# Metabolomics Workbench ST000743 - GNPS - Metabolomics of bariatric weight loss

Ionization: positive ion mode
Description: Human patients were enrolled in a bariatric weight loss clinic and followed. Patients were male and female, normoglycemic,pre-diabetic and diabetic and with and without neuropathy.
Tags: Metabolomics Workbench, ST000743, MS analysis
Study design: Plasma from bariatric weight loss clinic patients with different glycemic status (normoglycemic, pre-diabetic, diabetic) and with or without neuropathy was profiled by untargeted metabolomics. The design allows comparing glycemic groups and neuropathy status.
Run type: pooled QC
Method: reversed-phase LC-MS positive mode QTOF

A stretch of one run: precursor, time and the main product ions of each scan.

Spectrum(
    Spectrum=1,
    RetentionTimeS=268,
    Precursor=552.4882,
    peaks=[(59.0628, 25), (89.0609, 26), (133.0835, 36), (165.0884, 40), (177.1122, 26), (352.2070, 21), (429.3770, 23), (476.2305, 106), (494.2226, 39), (494.2457, 48), (499.4530, 145), (517.4621, 224), (535.4595, 347), (552.4879, 999)]
)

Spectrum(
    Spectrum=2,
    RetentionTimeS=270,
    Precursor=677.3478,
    peaks=[(59.0618, 41), (184.0721, 73), (185.0801, 26), (186.0761, 38), (321.3131, 18), (338.3420, 105), (339.3463, 164), (340.3492, 86), (579.5350, 94), (616.1808, 88), (617.1838, 748), (617.3386, 17), (617.4366, 38), (677.3499, 999)]
)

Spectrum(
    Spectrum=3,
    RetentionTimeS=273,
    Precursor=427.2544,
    peaks=[(59.0662, 18), (88.1119, 25), (164.9851, 124), (178.9997, 237), (180.9767, 49), (194.9886, 23), (218.9922, 18), (247.0610, 121), (261.0726, 22), (329.1445, 38), (383.1916, 32), (410.3937, 40), (410.4301, 27), (427.2542, 999)]
)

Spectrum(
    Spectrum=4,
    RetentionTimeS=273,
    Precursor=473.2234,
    peaks=[(117.0099, 23), (147.0199, 136), (147.1163, 39), (165.0300, 60), (210.9913, 47), (229.0019, 62), (305.0345, 68), (361.0967, 156), (417.1593, 999), (473.2223, 452)]
)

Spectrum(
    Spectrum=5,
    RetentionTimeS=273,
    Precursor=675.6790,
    peaks=[(124.9980, 38), (184.0720, 999), (185.0749, 276), (186.0783, 110), (285.1743, 29), (303.3121, 50), (321.3212, 47), (338.3416, 730), (397.2909, 45), (397.3148, 37), (616.1646, 90), (657.5219, 89), (658.5013, 29), (675.6804, 392)]
)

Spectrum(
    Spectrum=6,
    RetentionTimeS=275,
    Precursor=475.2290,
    peaks=[(147.0187, 63), (147.1161, 24), (148.0231, 29), (210.9907, 21), (305.0323, 20), (335.1750, 26), (361.0976, 31), (362.1015, 47), (363.1044, 61), (363.2011, 23), (417.1630, 70), (418.1638, 300), (419.1665, 999), (475.2307, 768)]
)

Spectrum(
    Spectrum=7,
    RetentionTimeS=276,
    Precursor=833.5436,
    peaks=[(219.1784, 44), (414.2592, 49), (415.2719, 49), (417.1594, 506), (491.4524, 41), (648.3381, 55), (650.5250, 41), (704.3968, 70), (760.4394, 104), (770.5176, 82), (773.4208, 57), (815.5565, 52), (815.5916, 85), (833.5494, 999)]
)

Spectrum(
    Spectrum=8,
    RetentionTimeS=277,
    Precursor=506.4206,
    peaks=[(88.1128, 625), (377.0866, 240), (377.1060, 127), (386.3041, 39), (433.1425, 40), (433.1628, 158), (433.1903, 96), (433.2502, 41), (471.2121, 57), (488.3993, 88), (489.2205, 758), (489.3108, 188), (489.3340, 59), (506.4228, 999)]
)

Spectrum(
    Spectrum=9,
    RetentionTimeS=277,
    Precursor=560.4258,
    peaks=[(88.1121, 153), (383.3117, 8), (412.3289, 11), (417.2429, 17), (519.3589, 19), (524.4631, 19), (542.5049, 26), (543.3961, 13), (543.4208, 52), (543.4850, 13), (560.4276, 999)]
)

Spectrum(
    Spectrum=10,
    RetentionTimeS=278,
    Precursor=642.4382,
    peaks=[(119.0856, 32), (239.2376, 42), (385.2978, 106), (487.3440, 72), (505.3540, 161), (511.1937, 34), (512.1960, 80), (513.2003, 85), (568.2578, 46), (569.2647, 82), (624.3194, 33), (625.3241, 999), (625.4156, 290), (642.4396, 258)]
)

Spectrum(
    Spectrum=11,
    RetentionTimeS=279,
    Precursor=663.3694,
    peaks=[(184.0726, 587), (185.0784, 153), (186.0779, 66), (279.1127, 47), (335.1764, 42), (453.1406, 81), (509.1943, 273), (510.2006, 102), (525.8798, 35), (565.2529, 319), (566.2573, 130), (621.3130, 448), (622.3217, 694), (663.3726, 999)]
)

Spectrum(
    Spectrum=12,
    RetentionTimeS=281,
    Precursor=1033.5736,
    peaks=[(413.2669, 388), (643.2941, 746), (1033.5742, 999)]
)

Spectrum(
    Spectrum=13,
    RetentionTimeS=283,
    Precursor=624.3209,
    peaks=[(223.0522, 19), (224.0549, 18), (280.1182, 17), (281.1200, 17), (337.1860, 17), (454.1284, 15), (455.1342, 38), (456.1321, 40), (510.1872, 26), (511.1933, 117), (512.1952, 178), (567.2571, 39), (568.2581, 141), (624.3223, 999)]
)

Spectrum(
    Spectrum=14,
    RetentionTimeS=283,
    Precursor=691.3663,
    peaks=[(71.0615, 160), (184.0718, 44), (413.2650, 11), (413.2843, 17), (593.5249, 19), (631.4667, 5), (640.7951, 19), (661.3857, 5), (661.4120, 18), (691.3615, 999)]
)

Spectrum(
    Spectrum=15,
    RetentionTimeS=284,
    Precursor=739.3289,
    peaks=[(118.0849, 66), (118.1212, 205), (119.0277, 401), (119.0867, 43), (119.1273, 50), (509.1827, 69), (565.2444, 190), (621.3141, 990), (622.3232, 46), (638.3173, 130), (638.3426, 298), (643.3155, 93), (722.3888, 183), (739.3349, 999)]
)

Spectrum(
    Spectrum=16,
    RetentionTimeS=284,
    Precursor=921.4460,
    peaks=[(301.1400, 155), (643.2942, 999), (921.4518, 628)]
)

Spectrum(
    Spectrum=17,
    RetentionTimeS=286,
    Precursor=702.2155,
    peaks=[(223.0636, 108), (267.0005, 74), (281.0522, 128), (297.0838, 82), (341.0199, 204), (355.0716, 467), (371.1039, 505), (429.0907, 360), (445.1222, 392), (519.1451, 29), (643.2959, 60), (644.3014, 97), (667.1809, 136), (702.2198, 999)]
)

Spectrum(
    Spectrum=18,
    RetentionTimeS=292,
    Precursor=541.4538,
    peaks=[(59.0617, 302), (262.9808, 820), (301.1448, 999), (361.3072, 214), (379.3133, 383), (481.2032, 370), (483.2690, 370), (488.4536, 310), (506.4030, 822), (506.4702, 632), (523.4161, 321), (523.4551, 836), (524.4015, 193), (524.4499, 322)]
)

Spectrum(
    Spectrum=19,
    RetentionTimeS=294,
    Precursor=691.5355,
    peaks=[(184.0729, 110), (301.1420, 291), (413.2680, 999), (691.5411, 476)]
)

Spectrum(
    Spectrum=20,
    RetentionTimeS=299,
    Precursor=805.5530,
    peaks=[(219.1802, 49), (352.1957, 37), (413.2686, 137), (414.2727, 239), (415.2775, 157), (552.3400, 33), (622.4988, 29), (745.5099, 32), (746.4912, 58), (770.5025, 122), (770.5317, 47), (788.4785, 30), (788.5267, 231), (805.5504, 999)]
)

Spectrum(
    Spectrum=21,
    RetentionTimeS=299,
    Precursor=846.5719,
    peaks=[(184.0732, 48), (185.0721, 12), (413.2654, 20), (414.2567, 12), (414.2793, 20), (455.3016, 12), (481.2062, 9), (504.4646, 23), (663.4929, 68), (787.4902, 102), (788.5908, 21), (828.5731, 19), (828.6147, 12), (846.5679, 999)]
)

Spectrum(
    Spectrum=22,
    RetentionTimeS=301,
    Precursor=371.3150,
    peaks=[(59.0628, 561), (101.0580, 100), (129.0540, 393), (147.0640, 240), (241.1774, 224), (259.1887, 259), (268.9837, 138), (310.3323, 53), (313.1682, 53), (335.2237, 55), (353.2260, 57), (354.3712, 455), (355.2216, 114), (371.3182, 999)]
)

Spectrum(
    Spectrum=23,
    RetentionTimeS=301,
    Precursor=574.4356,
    peaks=[(149.0227, 496), (205.0855, 377), (279.1587, 999), (296.1858, 71), (385.3426, 34), (397.3260, 41), (420.4311, 54), (539.4219, 29), (557.4473, 28), (574.4293, 160)]
)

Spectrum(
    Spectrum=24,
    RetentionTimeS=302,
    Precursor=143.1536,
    peaks=[(59.0619, 214), (60.0476, 81), (71.0739, 7), (84.0811, 143), (101.1051, 104), (102.0900, 170), (125.1045, 17), (143.1534, 999)]
)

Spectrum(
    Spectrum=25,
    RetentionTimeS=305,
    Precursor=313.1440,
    peaks=[(65.0440, 78), (91.0546, 615), (149.0231, 999), (205.0843, 369), (239.0683, 51), (253.2200, 31), (277.9550, 44), (296.1849, 90), (313.1402, 398)]
)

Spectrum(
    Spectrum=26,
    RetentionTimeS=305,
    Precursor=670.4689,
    peaks=[(111.0402, 29), (119.0849, 134), (239.2385, 90), (385.2948, 322), (501.3598, 193), (519.3690, 515), (533.4893, 46), (635.5305, 37), (653.4449, 999), (670.4741, 779)]
)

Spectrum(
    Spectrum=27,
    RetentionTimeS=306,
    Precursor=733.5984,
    peaks=[(184.0733, 249), (675.5466, 999), (733.6005, 197)]
)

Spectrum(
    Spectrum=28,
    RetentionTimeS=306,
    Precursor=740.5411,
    peaks=[(184.0744, 76), (359.2577, 56), (557.4719, 64), (638.4404, 82), (639.4291, 79), (680.5433, 83), (680.5665, 101), (681.4863, 80), (697.5236, 235), (698.5241, 206), (698.5600, 67), (720.5013, 86), (722.5167, 349), (740.5498, 999)]
)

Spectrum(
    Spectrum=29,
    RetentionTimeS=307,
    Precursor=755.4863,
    peaks=[(184.0724, 95), (185.0796, 46), (186.0797, 41), (514.4625, 169), (638.4568, 327), (697.5280, 999), (753.1102, 28)]
)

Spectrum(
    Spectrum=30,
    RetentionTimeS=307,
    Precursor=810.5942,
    peaks=[(184.0730, 168), (750.4863, 23), (752.5248, 648), (792.5948, 297), (810.5970, 999)]
)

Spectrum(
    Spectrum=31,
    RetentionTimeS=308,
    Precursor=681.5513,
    peaks=[(59.0624, 5), (468.4825, 8), (474.4576, 9), (474.4774, 6), (492.4809, 16), (498.4879, 109), (509.1888, 18), (565.2538, 8), (621.3153, 55), (622.4752, 249), (639.3232, 7), (664.4520, 10), (679.3871, 7), (681.5547, 999)]
)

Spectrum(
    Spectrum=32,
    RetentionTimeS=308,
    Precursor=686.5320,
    peaks=[(149.0221, 291), (167.0322, 75), (184.0721, 253), (205.0867, 85), (261.1516, 26), (279.1585, 300), (391.2844, 876), (408.3070, 43), (474.4668, 26), (492.4713, 29), (514.4582, 177), (638.4494, 233), (675.5460, 999), (686.5321, 401)]
)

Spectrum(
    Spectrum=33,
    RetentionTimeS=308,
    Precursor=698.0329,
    peaks=[(146.9807, 33), (474.4634, 29), (492.4787, 22), (514.4607, 755), (515.4645, 269), (638.4539, 999), (639.4550, 468), (696.3444, 32), (698.0342, 165)]
)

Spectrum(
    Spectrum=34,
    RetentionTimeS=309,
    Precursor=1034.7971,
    peaks=[(514.4611, 27), (638.4515, 194), (643.2954, 79), (644.2953, 53), (644.3240, 32), (697.5264, 999), (698.5336, 57), (1034.7910, 784)]
)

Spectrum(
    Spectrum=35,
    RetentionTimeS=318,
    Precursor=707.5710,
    peaks=[(429.2439, 13), (494.4980, 16), (500.4816, 11), (518.4899, 11), (524.5034, 120), (648.4901, 268), (707.5703, 999)]
)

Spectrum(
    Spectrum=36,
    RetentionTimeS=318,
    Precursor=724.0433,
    peaks=[(540.4774, 712), (541.4823, 209), (664.4684, 999), (665.4724, 391), (724.0435, 156)]
)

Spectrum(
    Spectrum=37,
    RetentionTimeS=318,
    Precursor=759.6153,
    peaks=[(184.0735, 218), (701.5620, 999), (759.6074, 273)]
)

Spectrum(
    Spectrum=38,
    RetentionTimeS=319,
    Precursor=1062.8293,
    peaks=[(184.0739, 161), (540.4707, 53), (644.3511, 58), (664.4740, 57), (665.4545, 146), (699.5562, 75), (700.5446, 143), (701.5665, 594), (701.6090, 68), (702.5792, 59), (723.5475, 963), (724.5544, 371), (725.5590, 76), (1062.8165, 999)]
)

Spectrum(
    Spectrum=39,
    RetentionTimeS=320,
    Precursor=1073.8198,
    peaks=[(540.4649, 35), (540.4863, 25), (664.4776, 167), (723.5388, 999), (724.5447, 92), (1073.8187, 753)]
)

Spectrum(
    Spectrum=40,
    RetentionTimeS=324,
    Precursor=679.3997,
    peaks=[(59.0620, 322), (184.0735, 999), (185.0760, 315), (186.0772, 152), (621.3490, 198)]
)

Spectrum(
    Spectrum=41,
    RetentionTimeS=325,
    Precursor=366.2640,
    peaks=[(88.1126, 999), (279.0965, 30), (366.2653, 246)]
)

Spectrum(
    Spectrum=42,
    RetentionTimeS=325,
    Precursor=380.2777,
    peaks=[(102.1275, 999), (149.0239, 48), (251.0465, 47), (279.0986, 25), (279.1588, 23), (298.3170, 67), (363.2295, 35), (380.2766, 288)]
)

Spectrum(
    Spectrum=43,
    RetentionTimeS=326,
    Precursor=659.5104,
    peaks=[(262.2444, 44), (262.2599, 89), (281.2674, 31), (496.4486, 41), (500.4753, 215), (500.5062, 219), (518.4950, 999), (641.5084, 254)]
)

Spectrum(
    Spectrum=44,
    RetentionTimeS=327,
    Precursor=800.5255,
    peaks=[(184.0734, 29), (185.0762, 7), (595.4765, 9), (617.4570, 105), (741.4470, 131), (742.5396, 9), (783.5423, 8), (800.5341, 999)]
)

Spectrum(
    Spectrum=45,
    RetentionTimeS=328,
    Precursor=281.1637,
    peaks=[(65.0388, 23), (121.0307, 50), (122.0302, 30), (123.0322, 42), (149.0238, 666), (150.0271, 850), (151.0288, 999), (205.0826, 47), (206.0889, 96), (207.0906, 232), (248.9929, 22), (265.0187, 31), (281.1666, 284)]
)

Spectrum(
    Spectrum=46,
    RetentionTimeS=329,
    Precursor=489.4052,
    peaks=[(59.0605, 287), (59.0698, 144), (160.9895, 237), (204.9808, 268), (317.1036, 999), (364.3580, 476), (377.1885, 363), (431.3600, 518)]
)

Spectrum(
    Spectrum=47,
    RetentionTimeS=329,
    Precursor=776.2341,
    peaks=[(223.0629, 64), (267.0012, 54), (281.0516, 165), (297.0839, 68), (341.0197, 144), (355.0728, 384), (371.1031, 442), (389.1128, 32), (429.0922, 232), (445.1216, 258), (503.1104, 174), (519.1415, 62), (741.1981, 189), (776.2375, 999)]
)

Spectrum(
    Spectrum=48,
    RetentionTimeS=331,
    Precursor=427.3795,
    peaks=[(55.0575, 21), (121.0993, 55), (139.1117, 130), (157.1228, 27), (163.1524, 28), (165.0884, 111), (167.1073, 47), (185.1168, 999), (203.1274, 121), (297.2425, 210), (315.2447, 26), (315.2534, 136), (410.3998, 157), (427.3812, 977)]
)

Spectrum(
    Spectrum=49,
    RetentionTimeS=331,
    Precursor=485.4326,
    peaks=[(59.0617, 370), (436.4120, 21), (467.3604, 11), (485.4348, 999)]
)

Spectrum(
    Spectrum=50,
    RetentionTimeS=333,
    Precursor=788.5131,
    peaks=[(184.0731, 116), (730.5414, 999)]
)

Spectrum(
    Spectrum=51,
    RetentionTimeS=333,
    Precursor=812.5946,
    peaks=[(184.0730, 119), (754.5424, 999), (794.6071, 21), (812.5984, 322)]
)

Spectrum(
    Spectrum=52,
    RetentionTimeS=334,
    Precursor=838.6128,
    peaks=[(184.0732, 109), (753.5233, 30), (780.5584, 999), (820.6190, 52), (838.6082, 412)]
)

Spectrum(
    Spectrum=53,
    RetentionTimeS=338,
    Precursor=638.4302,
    peaks=[(88.1139, 71), (279.1128, 35), (335.1799, 50), (453.1291, 64), (509.1854, 225), (565.2515, 132), (621.3156, 999), (638.4345, 401)]
)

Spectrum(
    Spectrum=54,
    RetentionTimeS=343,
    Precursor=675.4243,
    peaks=[(86.0957, 7), (184.0728, 311), (615.1884, 29), (616.1655, 11), (617.1863, 48), (640.5145, 45), (657.5509, 11), (675.4240, 999)]
)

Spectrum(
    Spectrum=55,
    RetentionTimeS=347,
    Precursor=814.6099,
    peaks=[(184.0726, 105), (756.5577, 999), (814.6071, 300)]
)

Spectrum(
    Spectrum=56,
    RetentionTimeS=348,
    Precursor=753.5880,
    peaks=[(184.0734, 300), (525.3204, 17), (542.4905, 28), (543.5040, 19), (619.4738, 41), (666.4869, 42), (667.4854, 27), (703.5801, 181), (704.5780, 157), (725.5625, 235), (726.5604, 221), (743.4533, 26), (744.4769, 29), (753.5859, 999)]
)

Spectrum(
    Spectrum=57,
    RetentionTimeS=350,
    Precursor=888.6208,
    peaks=[(184.0731, 82), (627.5447, 29), (628.5400, 185), (757.5654, 26), (830.5748, 999), (888.6275, 400)]
)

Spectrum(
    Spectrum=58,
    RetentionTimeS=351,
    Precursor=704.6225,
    peaks=[(86.0974, 36), (125.0002, 89), (184.0733, 999), (184.9630, 35), (185.0756, 457), (686.5710, 212), (702.3355, 93)]
)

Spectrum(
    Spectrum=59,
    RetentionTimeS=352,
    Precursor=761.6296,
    peaks=[(184.0729, 209), (703.5776, 999), (761.6251, 202)]
)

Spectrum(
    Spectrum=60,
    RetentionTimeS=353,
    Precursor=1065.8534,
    peaks=[(184.0723, 124), (542.4789, 34), (666.4861, 104), (703.5767, 999), (704.5802, 41), (725.5623, 644), (1065.8494, 560)]
)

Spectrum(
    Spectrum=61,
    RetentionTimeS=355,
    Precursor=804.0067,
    peaks=[(146.9809, 44), (184.0733, 258), (185.0758, 30), (413.2684, 61), (599.5052, 92), (620.4789, 62), (621.4861, 468), (744.5605, 81), (745.4836, 526), (745.5590, 999), (746.5601, 31), (782.5756, 162), (783.5757, 146), (784.5742, 36)]
)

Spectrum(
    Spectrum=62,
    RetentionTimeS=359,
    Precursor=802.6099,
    peaks=[(184.0732, 158), (219.1749, 48), (220.1774, 23), (597.4926, 21), (619.4728, 253), (743.4655, 280), (744.5602, 999)]
)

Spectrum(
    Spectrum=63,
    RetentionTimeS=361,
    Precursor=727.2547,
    peaks=[(146.9838, 36), (184.0712, 41), (522.5317, 33), (542.4920, 26), (543.5015, 62), (544.5053, 458), (585.5129, 22), (586.4893, 84), (666.4672, 20), (667.4838, 41), (667.5044, 32), (668.4998, 999), (725.5641, 84)]
)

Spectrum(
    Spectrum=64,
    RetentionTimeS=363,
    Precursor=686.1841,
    peaks=[(149.0235, 110), (207.0350, 54), (223.0641, 141), (266.9974, 49), (279.1591, 92), (281.0512, 218), (297.0841, 107), (355.0706, 623), (371.1039, 385), (373.0869, 99), (391.2834, 258), (429.0884, 115), (669.1505, 84), (686.1873, 999)]
)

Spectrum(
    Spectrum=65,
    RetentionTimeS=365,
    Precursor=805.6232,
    peaks=[(184.0729, 277), (621.4905, 8), (622.4890, 44), (745.4734, 10), (746.4843, 52), (782.5786, 35), (803.0406, 9), (803.9915, 9), (805.6204, 999)]
)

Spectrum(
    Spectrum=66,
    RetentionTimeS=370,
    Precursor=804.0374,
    peaks=[(146.9806, 31), (184.0726, 632), (185.0766, 78), (599.5071, 52), (621.4847, 620), (745.4807, 744), (758.5645, 37), (758.6110, 26), (782.5721, 947), (783.5744, 999), (784.5789, 432), (801.9774, 21)]
)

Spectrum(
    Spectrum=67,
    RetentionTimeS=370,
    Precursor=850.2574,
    peaks=[(184.0725, 22), (223.0621, 25), (266.9994, 21), (281.0514, 65), (297.0792, 30), (341.0193, 63), (355.0700, 284), (371.1013, 245), (429.0894, 119), (445.1210, 148), (503.1104, 51), (577.1288, 32), (815.2204, 140), (850.2551, 999)]
)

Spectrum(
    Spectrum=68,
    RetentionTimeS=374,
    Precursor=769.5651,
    peaks=[(184.0725, 210), (185.0758, 22), (502.3269, 23), (575.5094, 20), (580.5439, 24), (597.4889, 100), (721.4814, 147), (758.5708, 999), (759.5771, 47), (760.5871, 26), (761.5801, 21)]
)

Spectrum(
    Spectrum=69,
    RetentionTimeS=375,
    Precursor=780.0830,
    peaks=[(146.9813, 36), (184.0728, 468), (185.0757, 62), (575.5009, 64), (597.4873, 332), (721.4802, 457), (758.5718, 725), (759.5761, 999), (760.5772, 485)]
)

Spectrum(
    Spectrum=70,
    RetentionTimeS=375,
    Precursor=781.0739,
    peaks=[(146.9812, 157), (184.0730, 453), (465.2404, 44), (575.5076, 325), (576.4959, 99), (576.5277, 62), (597.4852, 895), (598.4855, 424), (721.4814, 999), (722.4803, 519), (758.5623, 157), (759.5782, 147), (760.5773, 151), (761.5844, 118)]
)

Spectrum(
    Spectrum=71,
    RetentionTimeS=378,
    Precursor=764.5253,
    peaks=[(579.5351, 594), (623.5040, 940), (764.5303, 999)]
)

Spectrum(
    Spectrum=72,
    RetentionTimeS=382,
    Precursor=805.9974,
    peaks=[(184.0728, 999), (601.5284, 163), (623.4696, 117), (623.4948, 108), (623.5127, 233), (746.4912, 59), (746.5524, 56), (747.4965, 412), (747.5397, 60), (747.5831, 216), (782.5694, 55), (784.5850, 834), (785.5940, 627), (786.5858, 289)]
)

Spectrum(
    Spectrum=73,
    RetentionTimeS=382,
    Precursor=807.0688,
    peaks=[(146.9812, 64), (184.0732, 999), (185.0777, 54), (601.5246, 110), (602.5246, 58), (623.5029, 469), (624.5128, 237), (747.4933, 447), (748.5032, 320), (782.5764, 32), (784.5870, 33), (785.6066, 35), (805.5566, 28), (807.0637, 118)]
)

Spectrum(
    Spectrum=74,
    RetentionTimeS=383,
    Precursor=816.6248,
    peaks=[(184.0726, 150), (758.5721, 999)]
)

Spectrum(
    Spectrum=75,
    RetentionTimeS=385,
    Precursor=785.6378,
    peaks=[(86.0975, 42), (125.0000, 95), (184.0726, 999), (184.8561, 27), (184.9620, 61), (185.0751, 396), (497.3436, 29), (523.3619, 28), (602.5266, 31), (783.0867, 221)]
)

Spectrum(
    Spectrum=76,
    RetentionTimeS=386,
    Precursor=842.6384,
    peaks=[(184.0733, 100), (784.5897, 999), (842.6413, 235)]
)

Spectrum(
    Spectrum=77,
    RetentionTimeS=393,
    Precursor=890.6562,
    peaks=[(184.0751, 17), (236.2381, 27), (264.2673, 54), (530.5339, 30), (548.5430, 466), (566.5541, 96), (603.5536, 28), (613.5238, 18), (772.5894, 141), (808.5863, 59), (830.5328, 22), (832.5929, 57), (872.6478, 640), (890.6635, 999)]
)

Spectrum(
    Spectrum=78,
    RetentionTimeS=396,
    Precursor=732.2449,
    peaks=[(124.9999, 28), (184.0737, 999), (185.0771, 147), (714.6061, 42)]
)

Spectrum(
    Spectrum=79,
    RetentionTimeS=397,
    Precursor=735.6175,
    peaks=[(124.9998, 46), (184.0732, 999), (185.0764, 329), (497.3474, 21), (733.2285, 76)]
)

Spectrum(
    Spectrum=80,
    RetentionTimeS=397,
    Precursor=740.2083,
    peaks=[(184.0722, 174), (313.2690, 47), (557.5055, 51), (599.5083, 999), (681.4955, 182), (681.5266, 112), (735.5745, 247), (735.6066, 131)]
)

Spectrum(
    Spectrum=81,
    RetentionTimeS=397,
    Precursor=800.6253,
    peaks=[(184.0737, 399), (185.0758, 67), (186.0788, 29), (742.5770, 999), (768.5999, 44), (782.6548, 32), (790.5762, 34)]
)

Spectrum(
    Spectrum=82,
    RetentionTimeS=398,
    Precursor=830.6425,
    peaks=[(184.0733, 169), (647.5118, 68), (771.4832, 43), (771.5162, 32), (772.5848, 999)]
)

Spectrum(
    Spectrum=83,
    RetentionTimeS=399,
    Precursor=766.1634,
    peaks=[(184.0727, 592), (186.0817, 21), (341.3150, 40), (526.3393, 37), (625.5210, 999), (707.4976, 45), (760.5923, 161), (764.1297, 28)]
)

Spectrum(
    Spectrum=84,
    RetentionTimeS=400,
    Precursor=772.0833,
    peaks=[(146.9821, 22), (184.0727, 947), (185.0760, 50), (186.0791, 27), (504.3408, 33), (577.5157, 39), (578.5248, 26), (599.5035, 100), (600.4990, 67), (723.4948, 134), (724.4996, 139), (760.5831, 999), (761.5878, 866)]
)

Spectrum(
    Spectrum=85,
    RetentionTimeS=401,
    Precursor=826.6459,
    peaks=[(184.0730, 187), (725.5411, 38), (766.5988, 50), (768.5953, 999), (826.6398, 637)]
)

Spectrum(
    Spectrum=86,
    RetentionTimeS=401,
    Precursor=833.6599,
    peaks=[(184.0722, 999), (628.5432, 68), (650.5264, 494), (760.5883, 657), (773.4999, 60), (774.5124, 607)]
)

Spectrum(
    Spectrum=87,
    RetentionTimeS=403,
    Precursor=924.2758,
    peaks=[(223.0617, 14), (266.9985, 20), (281.0486, 51), (297.0829, 15), (341.0210, 54), (355.0707, 191), (371.1028, 193), (429.0920, 152), (445.1217, 115), (503.1097, 30), (519.1350, 18), (651.1462, 9), (889.2376, 106), (924.2742, 999)]
)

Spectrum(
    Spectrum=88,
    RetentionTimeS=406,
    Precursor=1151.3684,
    peaks=[(184.0739, 93), (599.4949, 78), (723.5018, 80), (760.5933, 988), (761.5679, 48), (761.5945, 102), (780.6029, 35), (782.5654, 999), (783.5593, 78), (783.5872, 115), (784.5948, 30), (786.6277, 31), (835.6122, 214), (1151.3535, 663)]
)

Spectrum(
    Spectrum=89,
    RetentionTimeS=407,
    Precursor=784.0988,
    peaks=[(124.9999, 25), (184.0730, 999), (185.0750, 40)]
)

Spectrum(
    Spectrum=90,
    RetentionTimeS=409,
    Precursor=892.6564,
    peaks=[(184.0735, 78), (834.6021, 999), (892.6440, 342)]
)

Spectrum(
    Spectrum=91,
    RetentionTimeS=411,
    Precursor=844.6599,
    peaks=[(184.0726, 102), (786.6031, 999), (844.6478, 304)]
)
